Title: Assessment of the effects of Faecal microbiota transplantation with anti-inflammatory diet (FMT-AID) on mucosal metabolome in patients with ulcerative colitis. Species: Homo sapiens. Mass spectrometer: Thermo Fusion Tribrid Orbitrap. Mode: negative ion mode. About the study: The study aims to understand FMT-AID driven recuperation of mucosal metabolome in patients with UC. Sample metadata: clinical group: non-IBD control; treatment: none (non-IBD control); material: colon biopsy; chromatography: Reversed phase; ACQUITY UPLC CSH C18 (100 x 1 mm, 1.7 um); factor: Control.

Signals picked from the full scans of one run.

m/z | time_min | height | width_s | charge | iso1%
255.1967 | 10.11 | 1.6e4 | 12 | - | -
100.9258 | 10.11 | 1.1e4 | 41 | - | -
389.2540 | 10.11 | 1.1e4 | 18 | - | -
391.2702 | 10.14 | 5.6e4 | 9 | - | -
666.3963 | 10.14 | 4.8e4 | 20 | 1 | 54
398.1323 | 10.14 | 3.1e4 | 20 | - | -
303.2940 | 10.14 | 3.0e4 | 12 | - | -
247.1705 | 10.14 | 3.0e4 | 9 | - | -
347.1995 | 10.14 | 3.0e4 | 12 | - | -
295.1917 | 10.14 | 1.5e4 | 9 | - | -
130.9469 | 10.14 | 1.3e4 | 18 | - | -
130.9607 | 10.14 | 1.1e4 | 76 | - | -
100.9447 | 10.14 | 1.1e4 | 83 | - | -
115.9344 | 10.14 | 1.0e4 | 14 | - | -
325.1482 | 10.14 | 9.8e3 | 30 | - | -
645.3396 | 10.17 | 6.1e4 | 7 | - | -
389.2369 | 10.17 | 5.0e4 | 14 | - | -
325.2384 | 10.17 | 4.7e4 | 25 | - | -
337.2385 | 10.17 | 4.0e4 | 16 | - | -
257.2124 | 10.17 | 2.4e4 | 12 | - | -
405.2859 | 10.17 | 2.3e4 | 7 | - | -
377.2100 | 10.17 | 2.3e4 | 14 | - | -
407.2803 | 10.17 | 1.8e4 | 7 | - | -
165.0192 | 10.17 | 1.6e4 | 78 | - | -
540.3674 | 10.17 | 1.5e4 | 21 | - | -
470.3488 | 10.20 | 4.2e4 | 7 | - | -
402.3590 | 10.20 | 3.5e4 | 7 | - | -
580.4949 | 10.20 | 1.7e4 | 25 | - | -
291.1642 | 10.20 | 1.6e4 | 25 | - | -
88.0402 | 10.20 | 1.2e4 | 66 | - | -
415.2703 | 10.20 | 1.2e4 | 12 | - | -
136.8915 | 10.20 | 9.7e3 | 14 | - | -
534.3567 | 10.23 | 5.0e4 | 21 | - | -
377.2731 | 10.23 | 3.2e4 | 68 | - | -
409.1910 | 10.23 | 2.4e4 | 14 | - | -
568.4948 | 10.23 | 1.7e4 | 32 | - | -
339.1736 | 10.23 | 1.5e4 | 114 | - | -
187.9418 | 10.23 | 1.5e4 | 251 | - | -
621.3063 | 10.23 | 1.3e4 | 57 | - | -
459.2151 | 10.23 | 1.2e4 | 18 | - | -
342.2474 | 10.23 | 1.1e4 | 21 | - | -
289.1481 | 10.23 | 1.1e4 | 78 | - | -
466.1665 | 10.26 | 6.6e4 | 16 | 1 | 20
477.2497 | 10.26 | 6.5e4 | 9 | - | -
467.3490 | 10.26 | 6.4e4 | 7 | - | -
448.3070 | 10.26 | 5.5e4 | 7 | - | -
642.3959 | 10.26 | 4.8e4 | 12 | 1 | 44
427.1638 | 10.26 | 3.6e4 | 14 | - | -
424.1560 | 10.26 | 1.9e4 | 14 | - | -
585.5299 | 10.26 | 1.7e4 | 28 | - | -
408.1611 | 10.26 | 1.7e4 | 25 | - | -
367.2492 | 10.26 | 1.2e4 | 9 | - | -
339.2537 | 10.26 | 1.2e4 | 25 | - | -
207.1027 | 10.26 | 1.2e4 | 18 | - | -
232.9319 | 10.26 | 1.1e4 | 76 | - | -
309.2073 | 10.29 | 7.7e4 | 11 | - | -
305.2123 | 10.29 | 5.7e4 | 11 | - | -
229.1810 | 10.29 | 2.9e4 | 21 | - | -
91.0131 | 10.29 | 2.8e4 | 92 | - | -
369.2284 | 10.29 | 1.7e4 | 11 | - | -
429.1592 | 10.29 | 1.6e4 | 12 | - | -
302.6335 | 10.29 | 1.4e4 | 34 | - | -
490.3304 | 10.29 | 1.1e4 | 12 | - | -
224.0619 | 10.29 | 1.0e4 | 14 | - | -
128.9594 | 10.29 | 9.8e3 | 57 | - | -
483.2729 | 10.32 | 1.0e5 | 144 | 1 | 24
241.1810 | 10.32 | 7.4e4 | 11 | - | -
285.2073 | 10.32 | 7.2e4 | 14 | - | -
383.2229 | 10.32 | 5.6e4 | 9 | - | -
66.0419 | 10.32 | 2.9e4 | 18 | - | -
626.3680 | 10.32 | 1.7e4 | 18 | - | -
297.2075 | 10.32 | 1.6e4 | 14 | - | -
535.3604 | 10.32 | 1.5e4 | 14 | - | -
584.3489 | 10.32 | 1.5e4 | 14 | - | -
267.2332 | 10.32 | 1.3e4 | 12 | - | -
162.9823 | 10.32 | 1.2e4 | 219 | - | -
115.9228 | 10.32 | 1.1e4 | 14 | - | -
476.3148 | 10.35 | 4.9e4 | 20 | 1 | 25
515.2884 | 10.35 | 4.5e4 | 94 | - | -
662.3654 | 10.35 | 3.5e4 | 18 | 1 | 33
175.0782 | 10.35 | 2.2e4 | 235 | - | -
339.2115 | 10.35 | 1.5e4 | 62 | - | -
260.9165 | 10.35 | 1.2e4 | 37 | - | -
291.1602 | 10.38 | 8.0e4 | 12 | 1 | 14
525.3028 | 10.38 | 5.0e4 | 50 | - | -
748.5697 | 10.38 | 4.8e4 | 34 | 1 | 22
540.3309 | 10.38 | 3.0e4 | 27 | - | -
574.3128 | 10.38 | 2.9e4 | 16 | - | -
407.1875 | 10.38 | 2.5e4 | 46 | - | -
157.0117 | 10.38 | 1.7e4 | 39 | - | -
277.1809 | 10.38 | 1.3e4 | 11 | - | -
333.1356 | 10.38 | 1.2e4 | 27 | - | -
198.9316 | 10.38 | 1.1e4 | 52 | - | -
331.2047 | 10.41 | 5.2e4 | 7 | - | -
341.2334 | 10.41 | 3.7e4 | 9 | - | -
408.3121 | 10.41 | 3.6e4 | 5 | - | -
589.3497 | 10.41 | 3.2e4 | 7 | - | -
389.2698 | 10.41 | 2.8e4 | 7 | - | -
339.2154 | 10.41 | 2.4e4 | 14 | - | -
598.3083 | 10.41 | 1.8e4 | 93 | - | -
435.2752 | 10.41 | 1.7e4 | 7 | - | -
173.9261 | 10.41 | 1.7e4 | 27 | - | -
305.1892 | 10.41 | 1.4e4 | 11 | - | -
536.2994 | 10.41 | 1.3e4 | 11 | - | -
295.1375 | 10.41 | 1.2e4 | 124 | - | -
701.5142 | 10.41 | 1.2e4 | 7 | - | -
178.9489 | 10.41 | 1.0e4 | 27 | - | -
376.1556 | 10.44 | 5.5e4 | 7 | - | -
435.3593 | 10.44 | 2.8e4 | 7 | - | -
381.2647 | 10.44 | 2.8e4 | 9 | - | -
287.2231 | 10.44 | 1.4e4 | 9 | - | -
267.1967 | 10.47 | 5.1e4 | 12 | - | -
294.1833 | 10.47 | 1.6e4 | 126 | - | -
429.1739 | 10.50 | 8.7e4 | 16 | - | -
387.2154 | 10.50 | 8.0e4 | 9 | - | -
355.2048 | 10.50 | 3.5e4 | 9 | - | -
301.2174 | 10.50 | 3.2e4 | 7 | - | -
378.2418 | 10.50 | 2.5e4 | 11 | - | -
375.2388 | 10.50 | 1.7e4 | 11 | - | -
323.2231 | 10.50 | 1.4e4 | 28 | - | -
743.4132 | 10.53 | 7.7e4 | 9 | 1 | 40
243.1967 | 10.53 | 6.8e4 | 9 | - | -
339.1639 | 10.53 | 2.4e4 | 147 | - | -
397.2359 | 10.53 | 1.9e4 | 11 | - | -
130.9287 | 10.53 | 1.7e4 | 18 | - | -
365.2254 | 10.53 | 1.6e4 | 11 | - | -
740.5243 | 10.53 | 1.4e4 | 66 | - | -
700.5298 | 10.53 | 9.3e3 | 11 | - | -
424.2471 | 10.55 | 9.9e4 | 11 | - | -
516.1822 | 10.55 | 2.8e4 | 14 | - | -
337.1844 | 10.55 | 2.8e4 | 123 | - | -
325.1957 | 10.55 | 2.1e4 | 48 | - | -
311.1794 | 10.55 | 1.8e4 | 34 | - | -
481.3535 | 10.55 | 1.8e4 | 37 | - | -
283.2281 | 10.55 | 1.6e4 | 18 | - | -
479.1749 | 10.55 | 1.2e4 | 7 | - | -
162.9823 | 10.55 | 1.2e4 | 98 | - | -
453.3227 | 10.55 | 1.2e4 | 12 | - | -
297.1628 | 10.55 | 1.0e4 | 59 | - | -
263.1654 | 10.55 | 9.0e3 | 7 | - | -
205.0718 | 10.55 | 8.3e3 | 36 | - | -
305.1760 | 10.58 | 8.2e4 | 12 | 1 | 20
315.1967 | 10.58 | 6.4e4 | 9 | - | -
597.3049 | 10.58 | 6.0e4 | 91 | - | -
407.2569 | 10.58 | 5.2e4 | 99 | 1 | 26
586.3156 | 10.58 | 5.1e4 | 7 | - | -
437.2677 | 10.58 | 3.9e4 | 133 | 1 | 27
653.3449 | 10.58 | 3.6e4 | 7 | - | -
393.1718 | 10.58 | 3.5e4 | 52 | - | -
420.2604 | 10.58 | 3.3e4 | 112 | - | -
595.2892 | 10.58 | 3.3e4 | 57 | - | -
409.2722 | 10.58 | 3.0e4 | 20 | - | -
477.1794 | 10.58 | 2.8e4 | 14 | - | -
91.0135 | 10.58 | 2.5e4 | 43 | - | -
430.1770 | 10.58 | 2.0e4 | 14 | - | -
610.5419 | 10.58 | 1.7e4 | 41 | - | -
375.2537 | 10.58 | 1.6e4 | 18 | - | -
336.1098 | 10.58 | 1.4e4 | 12 | - | -
355.3218 | 10.58 | 1.4e4 | 14 | - | -
764.5248 | 10.58 | 1.3e4 | 37 | - | -
185.1183 | 10.58 | 1.2e4 | 87 | - | -
102.9333 | 10.58 | 1.2e4 | 23 | - | -
218.9635 | 10.58 | 1.2e4 | 16 | - | -
436.2918 | 10.58 | 1.0e4 | 20 | - | -
850.5604 | 10.58 | 9.5e3 | 14 | - | -
552.3674 | 10.61 | 9.0e4 | 12 | 1 | 32
341.1794 | 10.61 | 6.3e4 | 149 | 1 | 22
778.5601 | 10.61 | 3.1e4 | 53 | 1 | 46
566.3471 | 10.61 | 2.8e4 | 16 | - | -
503.2654 | 10.61 | 1.9e4 | 48 | - | -
854.5929 | 10.61 | 1.7e4 | 41 | - | -
566.2502 | 10.61 | 1.6e4 | 9 | - | -
194.9058 | 10.61 | 1.0e4 | 12 | - | -
800.5453 | 10.61 | 9.5e3 | 12 | - | -
380.3173 | 10.61 | 9.1e3 | 11 | - | -
138.0195 | 10.61 | 8.7e3 | 20 | - | -
838.5978 | 10.61 | 8.5e3 | 12 | - | -
459.2730 | 10.64 | 9.6e4 | 7 | - | -
360.1607 | 10.64 | 4.8e4 | 7 | - | -
285.2437 | 10.64 | 4.5e4 | 11 | - | -
303.2003 | 10.64 | 2.2e4 | 112 | - | -
325.1729 | 10.64 | 2.2e4 | 55 | - | -
776.5434 | 10.64 | 1.7e4 | 53 | - | -
145.0869 | 10.64 | 1.2e4 | 25 | - | -
329.2698 | 10.64 | 1.1e4 | 7 | - | -
127.0148 | 10.64 | 9.8e3 | 16 | - | -
339.1903 | 10.67 | 1.5e4 | 20 | - | -
479.3383 | 10.67 | 1.2e4 | 32 | - | -
311.1073 | 10.67 | 1.0e4 | 39 | - | -
230.9970 | 10.67 | 8.6e3 | 37 | - | -
582.3781 | 10.70 | 1.7e4 | 12 | - | -
514.3302 | 10.70 | 1.5e4 | 14 | - | -
453.1792 | 10.70 | 1.2e4 | 11 | - | -
525.2818 | 10.73 | 9.9e4 | 20 | - | -
442.1667 | 10.73 | 2.5e4 | 12 | - | -
929.6377 | 10.73 | 1.3e4 | 7 | - | -
270.2157 | 10.73 | 1.1e4 | 16 | - | -
589.3895 | 10.73 | 1.1e4 | 12 | - | -
620.3931 | 10.73 | 1.1e4 | 11 | - | -
594.2722 | 10.73 | 1.0e4 | 7 | - | -
